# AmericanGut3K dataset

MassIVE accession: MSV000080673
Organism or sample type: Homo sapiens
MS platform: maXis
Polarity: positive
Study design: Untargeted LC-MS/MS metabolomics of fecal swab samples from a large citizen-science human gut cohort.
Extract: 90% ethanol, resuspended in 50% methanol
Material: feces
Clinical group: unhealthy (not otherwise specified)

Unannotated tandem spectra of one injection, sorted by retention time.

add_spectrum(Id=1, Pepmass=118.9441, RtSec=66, data=[(91.056,34),(103.054,100)])

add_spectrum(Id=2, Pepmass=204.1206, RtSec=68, data=[(97.098,10),(144.096,7),(158.118,100),(158.978,5),(176.007,7),(177.021,6),(181.951,12),(184.968,7),(185.897,9),(204.118,33)])

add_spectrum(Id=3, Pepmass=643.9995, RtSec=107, data=[(175.070,57),(183.006,47),(363.097,45),(368.233,38),(410.927,55),(415.817,77),(420.990,57),(465.949,100),(468.859,66),(521.884,47),(549.839,62),(612.740,53),(640.891,68),(641.469,40)])

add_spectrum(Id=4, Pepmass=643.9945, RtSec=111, data=[(82.027,87),(175.039,74),(391.096,71),(439.965,61),(510.172,100),(527.284,90),(583.008,58),(584.928,81),(592.722,58),(599.886,65),(622.030,77),(640.998,68)])

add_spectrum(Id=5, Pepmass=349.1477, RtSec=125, data=[(86.098,8),(180.948,9),(213.886,9),(217.107,8),(230.098,8),(243.939,8),(258.254,9),(267.068,7),(274.964,9),(292.947,8),(318.161,9),(329.029,8),(347.126,8),(349.146,100)])

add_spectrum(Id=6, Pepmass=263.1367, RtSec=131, data=[(125.060,3),(159.118,4),(166.092,4),(175.083,2),(180.986,2),(186.100,3),(209.105,3),(214.974,3),(245.103,3),(261.129,100),(263.133,22)])

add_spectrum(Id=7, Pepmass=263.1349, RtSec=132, data=[(121.088,3),(131.052,2),(159.001,3),(179.014,2),(194.999,2),(218.011,2),(219.135,2),(261.130,100),(263.135,19)])

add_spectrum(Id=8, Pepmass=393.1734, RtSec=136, data=[(89.063,8),(154.131,7),(167.037,11),(261.128,10),(269.029,6),(297.003,7),(309.185,8),(330.946,7),(335.069,7),(355.190,6),(355.965,8),(381.228,15),(386.909,9),(393.173,100)])

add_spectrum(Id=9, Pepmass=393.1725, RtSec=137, data=[(115.958,7),(119.085,7),(155.073,7),(174.976,6),(184.104,7),(215.070,6),(224.008,5),(247.020,6),(287.895,7),(310.997,6),(311.294,6),(357.097,7),(358.006,12),(393.177,100)])

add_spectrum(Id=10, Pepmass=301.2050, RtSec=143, data=[(89.061,26),(133.087,27),(177.113,9),(195.121,2),(239.148,3),(283.176,100),(284.179,11),(285.180,4)])

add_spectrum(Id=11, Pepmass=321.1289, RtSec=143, data=[(207.054,3),(261.133,10),(262.134,2),(263.127,3),(319.135,100),(319.227,3),(321.133,30)])

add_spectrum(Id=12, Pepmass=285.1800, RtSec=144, data=[(89.061,100),(90.062,13),(95.051,4),(125.074,6),(133.087,73),(134.090,25),(134.944,4),(151.099,4),(177.110,18),(178.115,16),(195.123,4),(277.751,5),(283.176,29),(285.183,9)])

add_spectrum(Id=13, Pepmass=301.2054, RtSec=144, data=[(89.061,22),(133.086,22),(177.113,12),(195.123,5),(239.148,3),(283.175,100),(284.178,14),(285.180,3)])

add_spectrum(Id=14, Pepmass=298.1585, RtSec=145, data=[(87.045,5),(89.061,35),(103.041,25),(131.069,4),(133.086,31),(147.066,4),(163.095,2),(165.114,3),(177.113,18),(195.125,3),(239.149,3),(251.149,5),(279.142,4),(283.174,100)])

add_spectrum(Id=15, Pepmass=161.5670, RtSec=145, data=[(100.031,17),(117.038,15),(122.045,20),(126.044,15),(136.963,18),(137.982,9),(139.052,100),(139.985,31),(142.999,15),(151.057,18)])

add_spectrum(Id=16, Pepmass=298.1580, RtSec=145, data=[(87.042,7),(89.060,52),(103.040,34),(131.069,11),(133.087,25),(147.066,7),(165.112,6),(177.107,11),(195.110,9),(239.151,6),(251.145,15),(279.145,12),(283.142,8),(283.176,100)])

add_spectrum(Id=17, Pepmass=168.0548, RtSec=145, data=[(77.044,7),(84.959,26),(97.995,7),(117.041,17),(125.986,22),(126.046,12),(135.048,12),(139.052,19),(139.931,7),(143.998,14),(148.057,11),(150.058,8),(155.050,12),(168.055,100)])

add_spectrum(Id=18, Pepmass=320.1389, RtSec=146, data=[(90.976,7),(148.974,7),(171.136,8),(188.065,6),(193.058,8),(216.059,7),(229.071,6),(243.106,8),(261.130,100),(262.130,7),(274.980,8),(277.088,7),(300.206,8),(320.141,98)])

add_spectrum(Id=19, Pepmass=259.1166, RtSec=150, data=[(97.103,8),(179.022,5),(195.126,7),(204.919,5),(207.058,8),(212.984,9),(222.223,5),(235.058,15),(236.887,7),(259.118,100)])

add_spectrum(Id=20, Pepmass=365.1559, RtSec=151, data=[(173.094,4),(179.066,4),(197.047,4),(205.027,5),(213.128,3),(277.091,3),(301.083,4),(330.824,4),(330.976,4),(340.034,4),(349.180,4),(363.122,4),(363.162,14),(365.159,100)])

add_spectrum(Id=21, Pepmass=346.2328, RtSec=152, data=[(89.061,41),(90.065,3),(133.087,38),(134.091,5),(177.112,17),(178.115,3),(221.140,7),(239.151,2),(283.175,3),(327.201,100),(328.206,28),(329.212,7),(344.229,5)])

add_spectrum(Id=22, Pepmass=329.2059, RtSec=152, data=[(87.046,3),(89.061,75),(90.063,8),(107.073,3),(131.070,2),(133.086,100),(134.090,11),(177.113,46),(178.116,4),(195.125,4),(221.140,7),(239.151,7),(283.174,5),(327.201,78)])

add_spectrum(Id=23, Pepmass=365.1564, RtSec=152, data=[(114.060,3),(305.161,6),(363.092,2),(363.162,100),(365.158,81)])

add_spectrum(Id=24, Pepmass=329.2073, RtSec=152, data=[(89.061,97),(90.064,7),(91.077,2),(133.087,100),(134.090,11),(151.098,3),(177.113,40),(178.113,7),(221.134,7),(239.149,3),(283.175,7),(284.183,3),(327.201,88),(329.203,7)])

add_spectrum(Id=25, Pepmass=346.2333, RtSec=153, data=[(89.061,39),(90.065,3),(133.086,48),(134.090,5),(177.113,21),(221.138,6),(239.150,3),(283.178,4),(327.201,100),(328.204,32),(329.207,7),(344.230,9)])

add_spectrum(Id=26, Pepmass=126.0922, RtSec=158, data=[(84.909,6),(84.962,20),(93.057,6),(96.048,4),(102.972,5),(111.069,8),(126.093,100)])

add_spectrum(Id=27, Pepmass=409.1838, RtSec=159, data=[(349.182,11),(350.189,2),(407.190,100),(409.186,49)])

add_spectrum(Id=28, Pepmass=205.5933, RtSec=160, data=[(100.994,6),(122.125,11),(127.048,10),(139.052,6),(145.020,18),(148.057,7),(152.058,6),(159.042,14),(161.066,50),(163.028,15),(163.065,6),(181.038,10),(183.077,100),(189.043,24)])

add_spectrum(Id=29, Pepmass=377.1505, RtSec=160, data=[(171.098,2),(172.089,10),(183.097,2),(198.068,3),(200.082,4),(216.075,6),(243.089,47),(244.094,8),(247.035,2),(254.091,2),(316.125,2),(341.129,2),(359.127,5),(377.145,100)])

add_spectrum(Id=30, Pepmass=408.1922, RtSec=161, data=[(349.185,51),(351.203,2),(406.217,2),(408.193,100)])

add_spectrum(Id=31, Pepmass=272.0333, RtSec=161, data=[(92.051,16),(108.046,17),(116.028,8),(120.057,3),(156.012,100),(157.014,8),(158.008,5),(272.034,7)])

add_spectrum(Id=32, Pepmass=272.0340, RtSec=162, data=[(92.051,13),(108.045,15),(116.028,4),(156.012,100),(157.015,7),(158.007,5),(272.034,7)])

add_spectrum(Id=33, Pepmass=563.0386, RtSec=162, data=[(156.013,3),(271.033,6),(292.972,3),(293.013,100),(294.015,13),(295.011,10),(311.026,3),(345.003,2),(415.249,3),(481.265,3)])

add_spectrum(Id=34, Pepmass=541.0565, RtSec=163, data=[(108.047,3),(156.011,44),(157.016,3),(271.032,100),(272.034,11),(273.027,7)])

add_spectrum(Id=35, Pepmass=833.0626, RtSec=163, data=[(271.037,2),(293.014,100),(294.018,16),(295.011,11),(311.023,3),(563.037,17),(565.040,2)])

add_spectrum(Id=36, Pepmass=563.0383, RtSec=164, data=[(87.045,7),(89.063,15),(158.057,10),(177.112,9),(271.030,13),(293.014,100),(294.020,20),(295.006,6),(327.218,6),(415.258,18),(416.272,6),(464.194,7),(503.118,6),(560.055,7)])

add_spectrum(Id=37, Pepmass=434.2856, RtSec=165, data=[(89.061,34),(133.087,38),(134.091,3),(177.112,21),(221.138,7),(265.165,3),(309.189,2),(327.200,3),(371.226,4),(415.254,100),(416.258,20),(417.260,5),(432.281,32),(434.287,2)])

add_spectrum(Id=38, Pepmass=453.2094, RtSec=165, data=[(168.040,1),(188.069,1),(198.901,1),(217.043,2),(243.079,2),(247.028,1),(253.114,1),(255.961,1),(307.065,1),(372.065,2),(373.056,1),(393.203,2),(451.216,9),(453.211,100)])

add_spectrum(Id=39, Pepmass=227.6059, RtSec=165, data=[(89.064,16),(119.007,10),(139.055,15),(145.016,70),(161.064,69),(163.029,26),(174.074,21),(181.041,18),(183.080,38),(189.040,14),(196.073,17),(205.091,100),(206.095,22),(207.057,20)])

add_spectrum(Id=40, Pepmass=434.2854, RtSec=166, data=[(89.061,29),(133.087,38),(134.090,3),(177.112,21),(221.138,6),(265.163,2),(327.202,2),(371.226,4),(415.254,100),(416.257,19),(417.256,5),(432.281,32)])

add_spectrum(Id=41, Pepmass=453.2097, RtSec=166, data=[(393.208,14),(451.216,100),(453.211,24)])

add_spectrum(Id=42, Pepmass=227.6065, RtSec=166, data=[(89.064,15),(139.055,16),(145.019,19),(146.020,22),(148.055,22),(152.058,30),(161.065,66),(163.030,19),(167.075,16),(183.077,51),(189.036,15),(205.092,100),(207.053,29),(208.102,16)])

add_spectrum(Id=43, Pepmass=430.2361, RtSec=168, data=[(89.061,32),(103.040,15),(131.073,3),(133.087,48),(147.065,4),(175.095,5),(177.110,22),(178.119,3),(221.140,12),(265.166,5),(283.182,4),(383.231,4),(415.253,100),(416.257,6)])

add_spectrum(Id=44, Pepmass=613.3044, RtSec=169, data=[(222.990,4),(262.172,3),(270.999,5),(272.771,5),(294.136,5),(324.990,3),(363.103,4),(401.009,5),(412.811,4),(481.267,7),(490.124,4),(491.979,5),(518.035,5),(613.307,100)])

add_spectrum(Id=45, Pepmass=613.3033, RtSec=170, data=[(199.105,5),(214.091,6),(220.013,6),(283.054,6),(325.148,6),(403.208,8),(406.008,9),(451.178,6),(518.583,5),(519.216,9),(534.230,5),(610.375,5),(611.292,11),(613.302,100)])

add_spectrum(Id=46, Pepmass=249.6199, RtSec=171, data=[(117.039,15),(126.046,9),(139.051,21),(145.018,26),(152.068,13),(161.063,23),(181.038,13),(183.081,16),(189.044,11),(205.092,47),(207.054,36),(227.103,100),(233.071,35),(240.117,11)])

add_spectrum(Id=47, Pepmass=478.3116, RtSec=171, data=[(87.045,3),(89.061,36),(133.087,41),(134.089,3),(177.112,22),(221.139,7),(265.165,5),(371.225,3),(415.255,4),(459.279,100),(460.283,23),(461.283,6),(476.307,55),(478.314,3)])

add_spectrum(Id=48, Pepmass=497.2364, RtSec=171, data=[(181.037,2),(218.853,1),(241.116,2),(287.083,1),(355.998,1),(368.187,1),(416.147,2),(437.246,4),(459.240,1),(461.285,1),(490.660,1),(494.297,2),(495.242,41),(497.236,100)])

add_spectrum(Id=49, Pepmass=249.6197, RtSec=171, data=[(126.040,10),(139.050,14),(145.019,14),(152.064,9),(161.063,12),(163.032,7),(181.039,13),(183.076,13),(189.043,31),(205.088,22),(207.058,16),(218.096,9),(227.104,100),(233.070,32)])

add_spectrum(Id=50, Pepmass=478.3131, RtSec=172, data=[(89.061,42),(131.070,3),(133.086,41),(177.112,25),(221.139,7),(265.167,4),(309.191,3),(371.226,3),(415.254,4),(459.280,100),(460.285,28),(461.287,6),(476.306,49),(478.311,4)])

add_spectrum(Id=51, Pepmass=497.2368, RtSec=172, data=[(437.235,12),(438.235,2),(495.242,100),(497.239,14)])

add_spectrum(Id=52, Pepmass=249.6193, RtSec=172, data=[(132.062,23),(145.016,50),(161.066,64),(174.070,43),(179.009,22),(183.080,41),(189.044,100),(205.093,94),(206.982,23),(226.955,25),(227.104,51),(229.103,27),(233.068,48),(234.071,27)])

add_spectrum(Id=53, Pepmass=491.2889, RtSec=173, data=[(87.045,4),(89.062,15),(103.040,24),(131.070,4),(133.086,31),(147.067,11),(175.092,4),(177.115,11),(235.119,5),(429.234,4),(437.233,24),(473.260,100),(474.260,17),(491.291,15)])

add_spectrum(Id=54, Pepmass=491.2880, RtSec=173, data=[(87.047,8),(89.061,27),(103.040,35),(131.069,8),(133.087,21),(147.066,12),(177.112,26),(191.094,12),(235.116,11),(279.144,7),(437.238,25),(473.259,100),(474.264,37),(491.288,21)])

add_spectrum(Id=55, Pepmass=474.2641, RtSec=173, data=[(87.045,5),(89.062,56),(103.041,14),(133.087,40),(134.091,5),(175.096,7),(177.113,21),(191.094,5),(221.141,9),(265.165,5),(309.187,3),(371.230,4),(459.281,100),(460.284,16)])

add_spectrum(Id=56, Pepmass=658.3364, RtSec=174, data=[(89.063,15),(174.999,15),(215.057,12),(237.129,19),(304.990,13),(427.029,15),(436.136,13),(470.153,23),(525.289,12),(525.312,16),(526.312,17),(561.023,13),(615.801,14),(658.336,100)])

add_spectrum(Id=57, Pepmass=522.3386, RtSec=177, data=[(87.045,3),(89.061,30),(133.086,36),(134.090,2),(177.113,22),(221.138,6),(265.166,4),(309.190,3),(459.281,4),(503.306,100),(504.309,22),(505.311,6),(520.333,95),(522.339,5)])

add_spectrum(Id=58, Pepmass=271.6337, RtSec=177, data=[(145.020,16),(148.047,6),(161.068,7),(163.029,7),(174.074,15),(183.079,19),(189.043,21),(205.090,13),(207.051,22),(227.105,25),(233.072,23),(249.118,100),(251.080,17),(252.083,8)])

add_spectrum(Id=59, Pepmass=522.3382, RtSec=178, data=[(87.045,3),(89.061,39),(133.087,50),(177.113,18),(221.139,8),(265.161,3),(353.217,3),(415.250,3),(459.282,3),(503.306,100),(504.309,24),(505.311,7),(520.334,97),(522.336,4)])

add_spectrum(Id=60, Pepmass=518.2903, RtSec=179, data=[(89.061,41),(103.040,5),(131.068,3),(133.086,44),(134.090,5),(147.067,5),(175.094,4),(177.112,16),(221.140,6),(283.175,4),(353.218,4),(459.277,6),(503.307,100),(504.307,15)])

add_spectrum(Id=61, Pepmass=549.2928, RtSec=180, data=[(89.061,77),(103.040,47),(131.074,14),(133.087,70),(134.089,10),(147.067,11),(175.094,10),(177.113,48),(221.142,24),(437.232,13),(495.238,28),(531.262,44),(547.333,100),(549.295,31)])

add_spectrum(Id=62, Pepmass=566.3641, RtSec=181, data=[(87.045,2),(89.061,25),(133.086,24),(177.112,13),(221.138,4),(265.165,3),(547.333,64),(548.336,16),(549.339,5),(564.359,100),(566.365,8)])

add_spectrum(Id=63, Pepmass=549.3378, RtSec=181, data=[(87.044,4),(89.061,64),(131.070,5),(133.086,95),(134.090,6),(175.097,8),(177.112,50),(221.140,16),(265.164,9),(309.189,6),(353.214,5),(503.306,5),(547.333,100),(549.339,4)])

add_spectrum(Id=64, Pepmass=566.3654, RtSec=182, data=[(89.061,23),(133.086,24),(177.112,11),(221.139,5),(265.164,2),(547.333,66),(548.336,16),(549.339,3),(564.359,100),(566.365,7)])

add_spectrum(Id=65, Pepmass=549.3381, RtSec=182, data=[(87.045,9),(89.061,76),(131.072,4),(133.086,84),(134.090,5),(177.112,55),(221.139,22),(265.163,8),(309.191,7),(353.217,7),(459.277,5),(503.306,5),(547.332,100),(549.339,8)])

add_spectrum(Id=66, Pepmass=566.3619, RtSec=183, data=[(87.046,3),(89.061,29),(131.069,3),(133.086,31),(177.112,16),(221.139,4),(265.165,2),(353.220,3),(547.333,57),(548.336,14),(549.340,3),(564.359,100),(566.366,6)])

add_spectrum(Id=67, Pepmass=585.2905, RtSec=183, data=[(525.288,11),(526.288,4),(583.294,100),(585.292,16)])

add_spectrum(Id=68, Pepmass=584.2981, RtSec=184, data=[(156.074,4),(194.025,4),(234.924,3),(243.018,4),(306.161,4),(345.663,4),(358.371,5),(426.038,4),(481.261,5),(525.289,53),(526.287,17),(564.311,4),(581.163,5),(584.295,100)])

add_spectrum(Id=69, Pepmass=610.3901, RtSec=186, data=[(89.061,21),(133.087,24),(177.113,9),(221.138,2),(591.360,42),(592.362,14),(593.369,3),(608.385,100),(610.388,7)])

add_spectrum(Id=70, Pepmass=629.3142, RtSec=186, data=[(127.036,3),(159.044,2),(163.038,2),(235.065,2),(258.880,2),(315.158,1),(326.216,1),(386.862,2),(437.098,2),(446.146,2),(493.057,1),(614.125,2),(622.027,2),(629.313,100)])

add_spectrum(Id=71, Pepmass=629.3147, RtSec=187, data=[(99.041,2),(147.114,2),(189.128,2),(209.110,2),(317.101,2),(334.129,3),(378.917,2),(395.032,2),(562.302,2),(569.310,5),(617.791,2),(627.318,32),(627.373,2),(629.313,100)])

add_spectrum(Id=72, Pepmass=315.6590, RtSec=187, data=[(133.090,16),(144.078,12),(145.019,9),(161.065,15),(183.082,10),(189.044,28),(233.072,21),(234.077,10),(271.137,8),(277.094,11),(293.147,12),(303.104,9),(307.174,12),(315.659,100)])

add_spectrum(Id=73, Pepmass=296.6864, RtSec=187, data=[(80.055,22),(89.061,100),(90.063,21),(102.069,14),(118.075,7),(133.087,77),(134.091,8),(177.111,20),(178.029,9),(189.055,7),(199.096,7),(209.077,7),(216.141,9),(263.999,8)])

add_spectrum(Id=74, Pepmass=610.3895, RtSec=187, data=[(87.045,2),(89.061,25),(133.087,29),(134.089,2),(177.112,10),(221.137,2),(353.219,3),(591.358,43),(592.361,12),(593.364,3),(608.384,100),(610.387,7)])

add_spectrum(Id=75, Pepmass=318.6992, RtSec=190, data=[(80.056,15),(89.060,92),(90.063,8),(102.069,22),(124.082,22),(133.087,100),(134.089,8),(146.095,6),(155.101,20),(177.110,23),(195.089,5),(199.127,6),(221.136,5),(283.112,8)])

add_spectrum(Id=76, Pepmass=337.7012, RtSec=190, data=[(89.061,100),(133.087,72),(166.091,84),(188.103,24),(189.045,26),(210.119,33),(232.129,29),(251.080,46),(277.096,39),(293.150,57),(315.159,59),(315.659,28),(321.125,28),(329.189,31)])

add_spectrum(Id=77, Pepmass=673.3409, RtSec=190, data=[(109.103,4),(140.994,3),(341.082,4),(353.188,4),(385.034,4),(493.234,4),(515.553,6),(533.183,4),(563.849,3),(564.126,3),(572.194,3),(586.191,4),(671.342,8),(673.342,100)])

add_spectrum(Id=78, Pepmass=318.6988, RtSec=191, data=[(80.056,15),(89.061,100),(90.064,3),(102.068,28),(111.075,7),(124.081,29),(133.087,76),(142.092,4),(146.096,5),(155.100,14),(177.113,36),(199.127,7),(221.137,7),(265.158,4)])

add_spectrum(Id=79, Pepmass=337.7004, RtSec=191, data=[(89.060,83),(133.088,100),(137.046,21),(144.074,30),(166.090,76),(177.116,16),(189.046,24),(210.113,25),(221.139,29),(233.072,30),(277.100,25),(295.111,23),(315.157,53),(329.189,34)])

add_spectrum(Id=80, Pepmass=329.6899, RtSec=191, data=[(89.061,47),(90.068,15),(133.090,12),(144.079,100),(166.088,17),(188.102,28),(210.118,15),(221.138,18),(229.088,9),(232.113,11),(303.108,11),(318.696,10),(319.862,9),(319.961,10)])

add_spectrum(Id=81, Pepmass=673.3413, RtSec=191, data=[(272.067,2),(613.339,23),(614.339,7),(671.346,100),(673.348,29)])

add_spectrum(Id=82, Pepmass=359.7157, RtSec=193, data=[(89.061,100),(122.909,16),(133.087,79),(144.080,21),(166.092,82),(177.113,28),(188.106,34),(210.118,25),(221.137,15),(277.093,21),(337.169,30),(340.713,15),(351.200,23),(358.162,17)])

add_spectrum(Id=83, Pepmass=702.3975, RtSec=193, data=[(699.430,3),(702.396,100)])

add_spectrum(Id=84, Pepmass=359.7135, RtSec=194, data=[(89.061,99),(133.087,100),(144.078,47),(166.091,64),(177.111,30),(188.104,58),(196.085,12),(210.117,12),(232.131,14),(240.115,17),(329.188,13),(337.167,29),(340.716,23),(351.201,34)])

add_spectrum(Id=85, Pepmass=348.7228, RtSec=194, data=[(80.055,9),(89.061,90),(133.088,100),(144.077,16),(146.096,8),(166.094,14),(177.112,70),(178.115,7),(188.105,9),(199.130,19),(221.137,23),(243.149,8),(340.212,16),(347.172,11)])

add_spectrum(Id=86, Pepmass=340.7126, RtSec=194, data=[(80.056,19),(87.046,8),(89.061,89),(102.069,16),(111.075,17),(124.081,26),(133.086,100),(134.090,12),(146.096,9),(155.101,21),(168.106,8),(177.112,43),(199.125,14),(221.142,9)])

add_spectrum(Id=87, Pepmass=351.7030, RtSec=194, data=[(87.045,7),(89.061,100),(90.064,12),(130.056,5),(133.087,53),(144.079,39),(166.090,67),(177.112,29),(188.105,18),(199.097,5),(210.120,19),(240.115,5),(254.135,5),(329.184,6)])

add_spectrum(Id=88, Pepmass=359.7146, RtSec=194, data=[(89.060,100),(133.085,48),(144.077,64),(166.091,48),(177.112,26),(188.101,58),(210.118,24),(221.135,14),(232.130,15),(254.141,17),(329.193,11),(337.175,12),(351.201,37),(351.704,17)])

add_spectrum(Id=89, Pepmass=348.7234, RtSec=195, data=[(80.056,24),(89.061,60),(102.067,12),(111.074,13),(124.082,31),(133.086,100),(134.092,8),(144.078,12),(155.099,27),(177.110,34),(199.124,9),(221.138,9),(250.154,6),(340.709,7)])

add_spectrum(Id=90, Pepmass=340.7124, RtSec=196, data=[(80.055,16),(89.062,51),(90.065,10),(102.069,11),(117.058,10),(131.070,9),(133.088,100),(135.095,9),(146.098,9),(155.099,22),(168.113,11),(177.113,56),(227.060,12),(243.158,9)])

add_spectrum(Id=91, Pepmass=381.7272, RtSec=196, data=[(80.058,8),(89.062,100),(133.086,43),(144.078,36),(166.090,21),(177.113,24),(188.104,24),(210.118,23),(232.131,10),(233.074,12),(329.193,8),(362.723,11),(373.213,37),(373.713,23)])
